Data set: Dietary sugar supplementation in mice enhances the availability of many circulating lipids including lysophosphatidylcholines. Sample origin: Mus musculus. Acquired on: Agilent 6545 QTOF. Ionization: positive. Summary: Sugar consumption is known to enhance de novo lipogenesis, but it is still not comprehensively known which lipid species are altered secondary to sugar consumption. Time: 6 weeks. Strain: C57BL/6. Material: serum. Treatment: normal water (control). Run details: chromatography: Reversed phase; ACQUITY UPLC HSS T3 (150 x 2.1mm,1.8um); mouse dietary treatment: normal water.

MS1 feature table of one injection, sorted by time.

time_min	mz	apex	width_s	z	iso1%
4.99	425.4	6.0e2	15	-	-
4.99	936.6	3.0e2	2	-	-
5.02	281.2	5.3e2	8	-	-
5.04	239.2	5.7e2	17	-	-
5.06	283.3	7.7e2	16	-	-
5.07	284.3	5.1e2	7	-	-
5.07	286.3	4.1e2	9	-	-
5.07	580.4	4.7e2	12	-	-
5.08	424.4	1.7e3	17	-	-
5.09	864.5	1.1e3	12	1	61
5.09	748.8	1.1e3	18	-	-
5.09	1166.7	2.8e2	2	-	-
5.10	814.8	3.4e2	19	-	-
5.10	501.4	3.0e2	5	-	-
5.11	458.3	1.1e3	9	1	35
5.11	380.3	7.6e2	17	-	-
5.11	528.4	3.7e2	16	-	-
5.11	572.4	2.9e2	8	-	-
5.12	588.8	3.5e2	2	-	-
5.14	390.9	3.2e2	13	-	-
5.14	990.7	3.1e2	11	-	-
5.15	688.5	3.7e2	5	-	-
5.15	257.3	3.3e2	11	-	-
5.16	820.5	1.0e3	12	-	-
5.16	195.1	4.8e2	17	-	-
5.17	746.6	3.3e2	14	-	-
5.17	414.3	4.4e2	8	-	-
5.18	821.5	5.6e2	13	-	-
5.18	312.3	5.4e2	8	-	-
5.18	313.3	5.3e2	9	-	-
5.19	426.4	1.2e3	10	1	34
5.19	476.3	5.7e2	8	-	-
5.19	652.2	3.2e2	5	-	-
5.20	283.3	1.2e3	10	-	-
5.20	214.9	3.6e2	3	-	-
5.21	428.4	1.8e3	9	1	30
5.21	484.4	3.3e2	17	-	-
5.22	482.3	4.2e2	8	-	-
5.23	702.5	9.0e2	23	-	-
5.23	638.8	3.1e2	4	-	-
5.24	588.8	3.3e2	15	-	-
5.25	760.5	5.3e2	162	-	-
5.26	644.5	6.8e2	9	-	-
5.26	1166.7	3.5e2	6	-	-
5.28	214.9	3.3e2	5	-	-
5.29	776.5	8.5e2	11	1	56
5.29	299.3	5.4e2	12	-	-
5.29	659.5	5.1e2	28	-	-
5.30	594.4	3.5e2	8	-	-
5.31	572.4	3.9e2	7	-	-
5.32	610.8	3.0e2	4	-	-
5.32	658.5	1.2e3	24	-	-
5.32	600.5	6.8e2	13	-	-
5.33	253.3	3.8e2	9	-	-
5.33	733.5	3.7e2	10	-	-
5.33	990.7	3.4e2	21	-	-
5.33	902.8	3.2e2	10	-	-
5.34	638.8	4.4e2	18	-	-
5.35	184.1	4.6e2	7	-	-
5.36	720.3	3.9e2	7	-	-
5.36	412.9	3.8e2	26	-	-
5.37	732.4	7.0e2	10	-	-
5.37	544.3	6.2e2	11	-	-
5.37	294.3	3.0e2	3	-	-
5.38	412.4	4.0e2	3	-	-
5.41	390.9	4.4e2	14	-	-
5.41	557.4	3.0e2	7	-	-
5.41	293.3	1.2e3	9	-	-
5.41	892.5	3.4e2	37	-	-
5.42	572.4	3.8e2	12	-	-
5.42	936.6	3.0e2	2	-	-
5.43	614.5	1.8e3	25	-	-
5.45	688.4	4.5e2	10	-	-
5.46	556.4	9.8e2	12	-	-
5.46	688.5	3.3e2	4	-	-
5.48	616.5	3.2e2	11	-	-
5.49	588.8	4.0e2	5	-	-
5.50	462.8	3.3e2	4	-	-
5.51	748.8	1.1e3	18	-	-
5.51	501.4	3.2e2	10	-	-
5.51	214.9	3.0e2	11	-	-
5.51	672.4	2.8e2	2	-	-
5.52	388.3	3.9e2	3	-	-
5.53	615.5	6.8e2	26	-	-
5.54	257.3	3.8e2	3	-	-
5.54	513.4	3.4e2	4	-	-
5.55	328.4	8.8e2	11	-	-
5.55	1342.7	3.4e2	6	-	-
5.56	644.5	5.1e2	8	-	-
5.57	512.4	1.1e3	11	-	-
5.59	283.3	1.2e3	4	-	-
5.59	484.4	3.6e2	11	-	-
5.61	902.8	4.1e2	12	-	-
5.61	360.4	5.0e2	10	-	-
5.63	322.2	4.1e2	9	-	-
5.64	480.3	8.1e2	8	-	-
5.64	390.9	3.4e2	7	-	-
5.64	263.2	3.4e2	5	-	-
5.66	600.5	6.9e2	9	-	-
5.66	565.4	2.8e2	7	-	-
5.66	468.4	1.0e3	10	-	-
5.66	480.3	4.7e2	7	-	-
5.66	412.9	4.0e2	14	-	-
5.66	936.6	3.5e2	6	-	-
5.67	257.3	3.7e2	4	-	-
5.67	616.5	3.4e2	3	-	-
5.68	527.4	7.9e2	22	1	53
5.68	572.4	4.2e2	6	-	-
5.69	482.4	2.1e3	13	-	-
5.69	672.4	2.8e2	4	-	-
5.72	556.4	8.1e2	7	-	-
5.73	283.3	1.3e3	8	-	-
5.75	510.4	6.8e2	18	-	-
5.75	424.4	6.4e2	12	-	-
5.75	465.4	3.5e2	9	-	-
5.80	299.3	6.3e2	7	-	-
5.80	286.3	6.2e2	6	-	-
5.80	322.2	4.3e2	6	-	-
5.81	281.2	1.3e3	8	-	-
5.81	483.4	6.6e2	22	-	-
5.81	990.7	3.9e2	12	-	-
5.82	748.8	9.8e2	21	-	-
5.82	293.3	9.1e2	6	-	-
5.82	336.3	6.6e2	7	-	-
5.82	314.2	5.8e2	6	-	-
5.82	1342.7	3.5e2	3	-	-
5.83	214.9	4.5e2	7	-	-
5.84	548.4	8.1e2	8	1	38
5.84	263.2	4.2e2	5	-	-
5.84	465.4	3.2e2	3	-	-
5.84	440.4	3.0e2	3	-	-
5.85	484.4	4.3e2	3	-	-
5.86	283.3	1.3e3	10	-	-
5.86	512.4	7.1e2	6	-	-
5.86	572.4	3.1e2	4	-	-
5.87	195.1	3.3e2	5	-	-
5.90	528.4	3.6e2	10	-	-
5.90	443.3	3.5e2	14	-	-
5.90	214.9	3.0e2	5	-	-
5.91	257.3	3.6e2	5	-	-
5.92	1166.7	3.9e2	16	-	-
5.92	614.5	3.4e2	3	-	-
5.93	438.4	1.7e3	16	-	-
5.93	820.5	2.8e2	5	-	-
5.94	616.5	3.6e2	8	-	-
5.95	377.3	6.9e2	24	-	-
5.95	864.5	3.8e2	12	-	-
5.96	468.4	8.7e2	9	-	-
5.96	357.4	5.7e2	12	-	-
5.96	515.4	3.7e2	10	-	-
5.99	356.4	2.0e3	14	-	-
6.00	968.8	6.6e2	98	-	-
6.00	528.4	4.7e2	8	-	-
6.00	338.4	3.4e2	8	-	-
6.00	394.4	1.0e3	25	-	-
6.00	439.4	4.7e2	26	-	-
6.01	283.3	1.3e3	5	-	-
6.01	462.8	3.8e2	10	-	-
6.02	510.4	1.9e3	7	-	-
6.02	521.3	3.2e2	3	-	-
6.03	328.4	1.1e3	13	-	-
6.03	678.5	3.1e2	3	-	-
6.04	421.4	4.7e2	26	-	-
6.04	424.4	8.6e2	7	-	-
6.04	511.4	7.7e2	8	-	-
6.04	321.2	6.5e2	7	-	-
6.04	610.8	3.4e2	7	-	-
6.06	310.3	9.4e2	14	-	-
6.06	257.3	3.7e2	6	-	-
6.07	748.8	9.0e2	2	-	-
6.07	350.3	3.8e2	7	-	-
6.08	281.2	4.1e2	9	-	-
6.09	672.4	4.1e2	5	-	-
6.11	748.8	8.4e2	3	-	-
6.12	616.5	3.0e2	3	-	-
6.14	214.9	4.2e2	9	-	-
6.14	1342.7	3.2e2	14	-	-
6.14	333.3	5.1e2	27	-	-
6.14	786.8	2.9e2	6	-	-
6.15	464.4	4.6e2	21	-	-
6.16	702.5	5.2e2	14	-	-
6.17	484.4	3.8e2	5	-	-
6.17	610.8	3.4e2	4	-	-
6.18	350.3	4.0e2	7	-	-
6.19	380.3	6.1e2	8	-	-
6.19	363.3	4.0e2	6	-	-
6.19	588.8	2.9e2	5	-	-
6.20	337.3	7.7e2	9	-	-
6.20	848.5	4.4e2	135	-	-
6.20	398.4	3.7e2	5	-	-
6.23	804.5	5.1e2	165	-	-
6.23	902.8	3.6e2	2	-	-
6.23	499.3	2.8e2	3	-	-
6.24	376.3	1.2e3	8	-	-
6.24	441.4	9.7e2	8	-	-
6.24	455.4	4.3e2	5	-	-
6.24	1166.7	4.2e2	48	-	-
6.25	610.8	3.5e2	3	-	-
6.27	220.2	6.2e2	7	-	-
6.29	508.4	5.1e2	5	-	-
